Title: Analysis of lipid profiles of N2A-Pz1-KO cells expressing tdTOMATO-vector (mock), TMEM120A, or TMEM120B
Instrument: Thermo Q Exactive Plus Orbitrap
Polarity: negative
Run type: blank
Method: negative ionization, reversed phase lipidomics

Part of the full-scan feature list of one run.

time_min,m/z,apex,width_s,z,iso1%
22.24,291.0073,1.2e6,10,1,8
22.24,715.0393,1.2e6,8,1,20
22.24,455.0133,8.7e5,10,1,12
22.24,537.0161,8.1e5,10,-,-
22.24,619.0198,5.8e5,10,1,15
22.24,701.0239,4.8e5,9,-,-
22.24,731.0131,2.5e5,8,1,21
22.24,529.0374,1.5e5,12,1,32
22.24,813.0173,1.2e5,8,1,27
22.24,716.9976,9.7e4,8,-,-
22.25,675.0249,1.8e5,8,1,21
22.25,511.0170,1.7e5,9,-,-
22.25,611.0411,1.0e5,9,-,-
22.25,839.0334,8.9e4,7,1,26
22.26,223.0200,8.4e6,11,1,7
22.26,402.9999,7.8e5,8,1,14
22.26,485.0029,5.9e5,8,-,-
22.26,567.0061,4.4e5,8,1,13
22.26,209.0043,2.9e5,6,1,8
22.26,203.0231,2.8e5,8,-,-
22.26,593.0201,1.9e5,10,1,20
22.26,364.9511,1.6e5,6,-,-
22.26,470.9872,1.1e5,9,-,-
22.26,388.9841,1.0e5,8,-,-
22.26,276.9916,9.3e4,11,-,-
22.27,320.9968,7.7e5,8,1,10
22.27,365.0315,4.5e5,13,1,11
22.27,649.0090,3.2e5,8,1,19
22.27,447.0345,3.2e5,8,-,-
22.27,282.9481,2.3e5,6,-,-
22.27,446.9542,1.3e5,6,-,-
22.27,757.0292,1.1e5,9,1,26
22.27,238.0308,1.1e5,6,-,-
22.27,552.9899,1.1e5,9,1,18
22.27,634.9937,1.1e5,9,-,-
22.27,484.0398,1.0e5,7,1,22
22.27,566.0431,8.4e4,6,-,-
22.28,283.0285,8.6e5,17,1,6
22.28,200.9451,2.2e5,6,-,-
22.28,238.9939,1.4e5,9,-,-
22.28,284.0288,1.1e5,11,-,-
22.28,627.0187,1.0e5,19,-,-
22.29,320.0338,1.6e5,6,-,-
22.29,402.0369,1.4e5,6,1,13
22.29,260.0750,9.6e4,6,-,-
22.29,528.9569,9.4e4,5,-,-
22.29,381.0092,3.3e5,5,1,15
22.41,482.2546,9.6e4,15,2,59
22.54,202.9875,1.2e5,6,-,-
22.54,203.0232,3.5e5,30,-,-
22.55,202.0289,1.6e5,26,-,-
22.61,202.0264,3.2e5,30,1,16
22.61,236.9713,1.2e5,10,1,8
22.61,235.9737,1.2e5,6,-,-
22.63,201.9575,1.0e5,4,-,-
22.67,359.0146,1.9e5,25,-,-
22.69,218.9990,1.0e5,16,-,-
22.72,236.9712,1.4e5,23,-,-
22.73,219.0072,1.8e5,21,-,-
22.75,201.9575,1.2e5,7,-,-
22.76,235.9736,1.5e5,6,1,9
22.80,201.9575,1.2e5,3,-,-
22.82,235.9736,1.5e5,7,1,6
22.84,202.9875,2.3e5,71,-,-
22.84,201.9575,1.1e5,5,-,-
22.88,225.0168,1.2e5,12,-,-
22.92,225.0168,1.4e5,3,-,-
22.92,201.9576,9.7e4,9,-,-
22.93,235.9737,1.2e5,6,-,-
22.99,242.9664,8.1e4,77,-,-
22.99,203.0232,1.6e5,6,-,-
23.03,236.9713,1.2e5,12,-,-
23.11,225.0169,1.7e5,12,-,-
23.12,226.0169,1.0e5,25,-,-
23.15,202.0265,1.1e5,9,-,-
23.17,201.9576,8.3e4,4,-,-
23.18,235.9737,1.1e5,35,-,-
23.23,203.0231,1.5e5,8,-,-
23.27,226.0169,1.1e5,8,-,-
23.34,201.9576,8.3e4,27,-,-
23.42,203.0231,1.3e5,10,-,-
23.50,236.9713,1.2e5,19,-,-
23.53,226.0169,1.2e5,17,-,-
23.56,203.0231,1.3e5,4,-,-
23.62,203.0231,1.3e5,9,-,-
23.76,202.9875,1.6e5,3,-,-
23.82,203.0231,1.5e5,6,-,-
23.86,203.0231,1.3e5,3,-,-
23.95,203.0231,1.3e5,4,-,-
